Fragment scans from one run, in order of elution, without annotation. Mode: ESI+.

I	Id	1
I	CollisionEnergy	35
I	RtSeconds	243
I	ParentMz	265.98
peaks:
mz 249.00 abund 999
//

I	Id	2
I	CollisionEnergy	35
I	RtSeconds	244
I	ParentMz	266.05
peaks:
mz 249.04 abund 999
mz 234.16 abund 63
//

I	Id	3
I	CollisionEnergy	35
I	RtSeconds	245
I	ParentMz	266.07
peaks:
mz 249.07 abund 999
mz 234.09 abund 83
//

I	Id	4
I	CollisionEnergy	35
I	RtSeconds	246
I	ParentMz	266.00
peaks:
mz 249.06 abund 999
mz 234.21 abund 90
mz 236.20 abund 47
mz 261.21 abund 45
//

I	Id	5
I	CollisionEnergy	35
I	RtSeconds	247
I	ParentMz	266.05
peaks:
mz 249.13 abund 999
mz 234.17 abund 117
mz 261.18 abund 53
mz 236.19 abund 50
//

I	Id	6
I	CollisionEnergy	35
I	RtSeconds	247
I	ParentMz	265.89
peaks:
mz 249.02 abund 999
mz 234.13 abund 136
mz 261.08 abund 79
mz 236.16 abund 52
//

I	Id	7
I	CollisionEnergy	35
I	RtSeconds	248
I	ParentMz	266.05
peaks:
mz 249.14 abund 999
mz 234.23 abund 136
mz 261.13 abund 72
mz 236.14 abund 52
//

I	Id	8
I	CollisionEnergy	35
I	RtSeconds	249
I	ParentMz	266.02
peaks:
mz 249.03 abund 999
mz 234.13 abund 141
mz 261.03 abund 81
mz 236.20 abund 63
mz 191.09 abund 40
//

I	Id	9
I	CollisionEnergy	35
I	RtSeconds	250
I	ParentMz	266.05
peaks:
mz 249.01 abund 999
mz 234.15 abund 148
mz 261.14 abund 99
mz 236.20 abund 55
mz 191.09 abund 50
//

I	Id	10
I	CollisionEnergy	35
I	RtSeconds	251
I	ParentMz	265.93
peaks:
mz 249.08 abund 999
mz 234.08 abund 147
mz 261.14 abund 83
mz 236.20 abund 70
mz 191.16 abund 48
//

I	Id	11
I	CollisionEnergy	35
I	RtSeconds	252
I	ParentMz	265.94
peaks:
mz 249.01 abund 999
mz 234.14 abund 152
mz 261.04 abund 91
mz 236.21 abund 73
mz 191.17 abund 52
//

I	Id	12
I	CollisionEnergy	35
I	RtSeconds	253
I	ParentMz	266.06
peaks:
mz 249.03 abund 999
mz 234.17 abund 156
mz 261.10 abund 74
mz 236.10 abund 64
mz 191.11 abund 40
//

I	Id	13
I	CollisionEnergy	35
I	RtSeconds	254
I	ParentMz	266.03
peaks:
mz 249.06 abund 999
mz 234.21 abund 135
mz 261.10 abund 82
mz 236.27 abund 56
mz 191.14 abund 49
//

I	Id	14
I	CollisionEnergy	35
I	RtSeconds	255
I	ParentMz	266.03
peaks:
mz 249.03 abund 999
mz 234.16 abund 131
mz 261.13 abund 63
mz 236.26 abund 49
//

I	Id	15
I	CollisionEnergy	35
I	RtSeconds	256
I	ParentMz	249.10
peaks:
mz 173.04 abund 999
mz 115.00 abund 330
mz 117.12 abund 121
mz 100.99 abund 63
mz 174.35 abund 55
mz 175.07 abund 52
mz 230.98 abund 43
//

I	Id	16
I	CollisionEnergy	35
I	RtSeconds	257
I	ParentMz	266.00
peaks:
mz 249.06 abund 999
mz 234.16 abund 118
mz 261.18 abund 65
mz 236.16 abund 63
mz 191.10 abund 45
//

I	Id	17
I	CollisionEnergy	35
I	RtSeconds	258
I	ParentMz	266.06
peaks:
mz 249.02 abund 999
mz 234.24 abund 126
mz 261.09 abund 63
mz 236.23 abund 48
//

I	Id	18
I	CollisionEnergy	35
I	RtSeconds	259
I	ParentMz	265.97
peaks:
mz 249.06 abund 999
mz 234.13 abund 112
mz 261.18 abund 63
mz 236.25 abund 63
mz 191.08 abund 45
//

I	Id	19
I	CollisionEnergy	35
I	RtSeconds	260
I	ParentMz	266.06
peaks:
mz 249.07 abund 999
mz 234.14 abund 135
mz 261.17 abund 75
mz 236.17 abund 58
mz 191.16 abund 51
//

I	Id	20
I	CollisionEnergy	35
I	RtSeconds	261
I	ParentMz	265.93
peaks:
mz 249.13 abund 999
mz 234.17 abund 170
mz 261.11 abund 73
mz 236.21 abund 63
mz 191.02 abund 55
//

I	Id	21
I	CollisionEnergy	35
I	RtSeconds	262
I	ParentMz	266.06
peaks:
mz 249.05 abund 999
mz 234.11 abund 162
mz 261.22 abund 72
mz 236.11 abund 68
mz 191.10 abund 56
//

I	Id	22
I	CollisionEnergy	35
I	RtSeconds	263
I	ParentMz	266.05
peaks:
mz 249.21 abund 999
mz 234.19 abund 185
mz 261.19 abund 89
mz 248.61 abund 82
mz 236.23 abund 77
mz 191.07 abund 46
mz 232.10 abund 43
//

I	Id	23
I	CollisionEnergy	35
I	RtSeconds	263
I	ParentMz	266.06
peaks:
mz 249.02 abund 999
mz 234.15 abund 145
mz 261.21 abund 71
mz 236.23 abund 61
mz 191.16 abund 45
//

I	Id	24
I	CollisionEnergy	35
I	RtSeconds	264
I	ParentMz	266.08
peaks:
mz 249.07 abund 999
mz 234.09 abund 151
mz 236.24 abund 67
mz 261.19 abund 63
mz 191.13 abund 42
//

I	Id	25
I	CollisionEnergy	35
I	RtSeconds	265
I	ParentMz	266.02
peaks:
mz 249.02 abund 999
mz 234.24 abund 149
mz 261.15 abund 88
mz 236.12 abund 67
mz 191.16 abund 57
//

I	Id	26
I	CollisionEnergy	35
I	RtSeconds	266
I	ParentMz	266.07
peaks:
mz 249.02 abund 999
mz 234.19 abund 153
mz 261.13 abund 79
mz 236.21 abund 62
mz 191.07 abund 47
//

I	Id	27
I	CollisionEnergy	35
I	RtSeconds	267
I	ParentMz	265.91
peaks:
mz 249.06 abund 999
mz 234.10 abund 168
mz 261.17 abund 68
mz 236.14 abund 66
mz 191.07 abund 50
//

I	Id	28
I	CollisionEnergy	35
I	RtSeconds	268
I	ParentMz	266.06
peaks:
mz 249.15 abund 999
mz 234.10 abund 141
mz 261.17 abund 87
mz 236.24 abund 51
mz 191.11 abund 47
//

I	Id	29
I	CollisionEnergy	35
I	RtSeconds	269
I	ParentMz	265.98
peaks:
mz 249.03 abund 999
mz 234.20 abund 150
mz 261.23 abund 65
mz 236.21 abund 59
mz 191.08 abund 40
//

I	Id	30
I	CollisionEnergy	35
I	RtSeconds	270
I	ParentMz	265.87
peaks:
mz 249.09 abund 999
mz 234.12 abund 162
mz 261.20 abund 70
mz 236.16 abund 64
mz 191.20 abund 46
//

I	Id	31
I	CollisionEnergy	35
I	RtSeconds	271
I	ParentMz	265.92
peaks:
mz 249.03 abund 999
mz 234.27 abund 133
mz 261.16 abund 71
mz 236.11 abund 57
mz 191.19 abund 45
//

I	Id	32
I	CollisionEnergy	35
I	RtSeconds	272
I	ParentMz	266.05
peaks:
mz 249.16 abund 999
mz 234.17 abund 108
mz 248.52 abund 70
mz 261.11 abund 67
mz 236.26 abund 47
//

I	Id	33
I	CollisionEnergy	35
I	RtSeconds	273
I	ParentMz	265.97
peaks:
mz 249.03 abund 999
mz 234.08 abund 98
mz 261.14 abund 55
//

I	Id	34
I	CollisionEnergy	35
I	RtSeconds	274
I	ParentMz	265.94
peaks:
mz 249.08 abund 999
mz 234.15 abund 85
mz 261.22 abund 53
//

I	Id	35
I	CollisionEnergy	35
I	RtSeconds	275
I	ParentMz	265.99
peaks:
mz 249.11 abund 999
mz 234.22 abund 74
//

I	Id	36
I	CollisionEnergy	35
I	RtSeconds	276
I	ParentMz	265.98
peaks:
mz 249.03 abund 999
mz 234.22 abund 74
//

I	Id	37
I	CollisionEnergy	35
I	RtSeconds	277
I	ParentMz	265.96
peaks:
mz 249.05 abund 999
mz 234.11 abund 64
//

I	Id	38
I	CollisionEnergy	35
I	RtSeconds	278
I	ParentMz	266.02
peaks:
mz 249.07 abund 999
mz 234.06 abund 79
//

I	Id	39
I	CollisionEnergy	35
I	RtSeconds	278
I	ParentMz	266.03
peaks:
mz 249.05 abund 999
mz 234.20 abund 68
mz 261.14 abund 57
//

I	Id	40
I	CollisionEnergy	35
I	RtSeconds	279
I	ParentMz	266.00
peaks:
mz 249.06 abund 999
mz 234.18 abund 91
mz 224.00 abund 50
//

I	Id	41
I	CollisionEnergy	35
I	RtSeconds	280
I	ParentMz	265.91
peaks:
mz 249.04 abund 999
mz 223.96 abund 157
mz 234.19 abund 86
mz 261.06 abund 55
mz 236.28 abund 51
//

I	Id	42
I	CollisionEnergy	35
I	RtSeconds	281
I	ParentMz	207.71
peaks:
mz 151.07 abund 999
mz 133.07 abund 584
mz 177.01 abund 449
mz 145.03 abund 334
mz 166.94 abund 305
mz 191.05 abund 297
mz 89.08 abund 245
mz 152.14 abund 88
mz 137.10 abund 74
mz 189.09 abund 69
mz 134.06 abund 44
//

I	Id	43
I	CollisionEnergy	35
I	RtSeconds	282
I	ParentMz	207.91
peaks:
mz 151.15 abund 999
mz 166.79 abund 673
mz 133.03 abund 511
mz 177.05 abund 476
mz 145.02 abund 310
mz 191.04 abund 293
mz 89.01 abund 282
mz 189.02 abund 84
mz 152.19 abund 80
mz 136.94 abund 52
//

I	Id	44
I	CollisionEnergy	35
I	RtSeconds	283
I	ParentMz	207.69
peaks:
mz 151.08 abund 999
mz 177.00 abund 607
mz 166.82 abund 585
mz 133.13 abund 540
mz 191.08 abund 451
mz 145.05 abund 360
mz 89.10 abund 240
mz 189.02 abund 118
mz 137.07 abund 75
mz 152.09 abund 71
mz 204.22 abund 65
mz 178.07 abund 46
mz 134.13 abund 43
//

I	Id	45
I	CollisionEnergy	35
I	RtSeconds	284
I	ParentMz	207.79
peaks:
mz 151.03 abund 999
mz 166.80 abund 796
mz 177.02 abund 672
mz 133.03 abund 515
mz 191.19 abund 471
mz 145.08 abund 319
mz 89.08 abund 245
mz 189.08 abund 170
mz 136.98 abund 94
mz 152.08 abund 76
mz 204.07 abund 68
mz 178.07 abund 50
mz 192.09 abund 41
//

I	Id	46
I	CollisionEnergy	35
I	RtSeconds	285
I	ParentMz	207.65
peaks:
mz 151.03 abund 999
mz 177.06 abund 931
mz 166.84 abund 781
mz 133.10 abund 586
mz 191.02 abund 551
mz 145.17 abund 335
mz 89.05 abund 253
mz 188.99 abund 189
mz 136.98 abund 102
mz 204.13 abund 92
mz 152.12 abund 91
mz 178.14 abund 75
mz 163.12 abund 51
mz 187.27 abund 49
mz 134.15 abund 47
mz 192.16 abund 46
mz 202.09 abund 43
//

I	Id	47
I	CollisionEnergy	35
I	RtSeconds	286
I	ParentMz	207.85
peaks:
mz 166.86 abund 999
mz 177.05 abund 808
mz 150.99 abund 799
mz 191.05 abund 609
mz 133.13 abund 372
mz 145.05 abund 238
mz 89.02 abund 195
mz 189.15 abund 174
mz 137.07 abund 110
mz 204.10 abund 86
mz 152.12 abund 71
mz 202.15 abund 50
mz 178.19 abund 47
mz 146.20 abund 46
mz 134.19 abund 40
mz 192.07 abund 40
//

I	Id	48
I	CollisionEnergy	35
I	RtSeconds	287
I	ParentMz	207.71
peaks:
mz 177.07 abund 999
mz 151.04 abund 864
mz 166.93 abund 841
mz 191.02 abund 749
mz 133.11 abund 371
mz 145.09 abund 249
mz 189.13 abund 176
mz 89.02 abund 175
mz 137.07 abund 100
mz 204.02 abund 91
mz 178.04 abund 81
mz 192.13 abund 53
mz 163.08 abund 44
mz 152.18 abund 41
//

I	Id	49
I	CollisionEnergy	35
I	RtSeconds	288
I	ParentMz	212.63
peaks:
mz 166.81 abund 999
mz 172.00 abund 115
//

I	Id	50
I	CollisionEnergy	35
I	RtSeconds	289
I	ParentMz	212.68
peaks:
mz 166.84 abund 999
mz 171.79 abund 127
//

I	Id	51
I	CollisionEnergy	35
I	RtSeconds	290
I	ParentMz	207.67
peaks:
mz 177.13 abund 999
mz 166.82 abund 983
mz 151.06 abund 798
mz 191.12 abund 734
mz 133.17 abund 406
mz 145.06 abund 230
mz 189.07 abund 193
mz 89.02 abund 187
mz 137.07 abund 111
mz 204.15 abund 95
mz 163.16 abund 69
mz 178.08 abund 59
mz 192.18 abund 52
mz 202.08 abund 50
//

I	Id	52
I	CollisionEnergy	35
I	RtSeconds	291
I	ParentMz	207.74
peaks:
mz 166.92 abund 999
mz 177.07 abund 806
mz 191.02 abund 616
mz 150.99 abund 506
mz 133.15 abund 282
mz 145.20 abund 175
mz 188.99 abund 145
mz 88.98 abund 128
mz 137.03 abund 103
mz 204.08 abund 75
mz 178.14 abund 55
mz 152.08 abund 50
mz 190.31 abund 47
//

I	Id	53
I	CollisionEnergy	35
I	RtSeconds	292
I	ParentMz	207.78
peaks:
mz 166.84 abund 999
mz 177.08 abund 659
mz 191.03 abund 442
mz 151.02 abund 433
mz 133.16 abund 245
mz 145.18 abund 154
mz 189.01 abund 147
mz 88.96 abund 127
mz 137.03 abund 91
mz 152.13 abund 49
mz 178.03 abund 47
mz 204.14 abund 47
mz 187.24 abund 45
mz 163.04 abund 45
//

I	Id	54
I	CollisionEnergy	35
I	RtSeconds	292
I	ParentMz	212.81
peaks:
mz 166.82 abund 999
mz 171.73 abund 141
//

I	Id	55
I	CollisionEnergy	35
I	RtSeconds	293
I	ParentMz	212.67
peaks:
mz 166.81 abund 999
mz 171.91 abund 112
//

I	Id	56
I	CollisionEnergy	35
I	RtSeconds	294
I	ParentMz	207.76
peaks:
mz 166.92 abund 999
mz 177.07 abund 604
mz 151.05 abund 538
mz 191.06 abund 413
mz 133.17 abund 238
mz 89.00 abund 133
mz 145.18 abund 127
mz 189.18 abund 114
mz 137.07 abund 71
mz 204.16 abund 71
mz 178.14 abund 45
//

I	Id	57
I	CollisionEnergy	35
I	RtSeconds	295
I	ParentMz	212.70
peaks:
mz 166.77 abund 999
mz 172.00 abund 106
//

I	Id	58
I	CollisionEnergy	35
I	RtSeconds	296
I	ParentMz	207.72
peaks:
mz 166.85 abund 999
mz 151.01 abund 479
mz 177.08 abund 435
mz 191.07 abund 287
mz 133.01 abund 257
mz 145.17 abund 161
mz 88.99 abund 123
mz 189.14 abund 78
mz 152.11 abund 46
mz 137.09 abund 44
//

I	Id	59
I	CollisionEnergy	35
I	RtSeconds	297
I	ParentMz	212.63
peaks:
mz 166.91 abund 999
mz 171.99 abund 99
//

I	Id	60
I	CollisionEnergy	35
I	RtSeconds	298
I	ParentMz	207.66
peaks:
mz 166.92 abund 999
mz 151.14 abund 487
mz 177.04 abund 326
mz 133.04 abund 268
mz 191.10 abund 244
mz 145.12 abund 177
mz 89.10 abund 122
mz 189.03 abund 79
mz 186.66 abund 50
//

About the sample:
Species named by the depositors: Lotus japonicus
Mass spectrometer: LTQ-FT (Thermo Fisher Scientific)
Sample: organism: Lotus japonicus; tissue: leaf; ecotype: MG-20
Dataset: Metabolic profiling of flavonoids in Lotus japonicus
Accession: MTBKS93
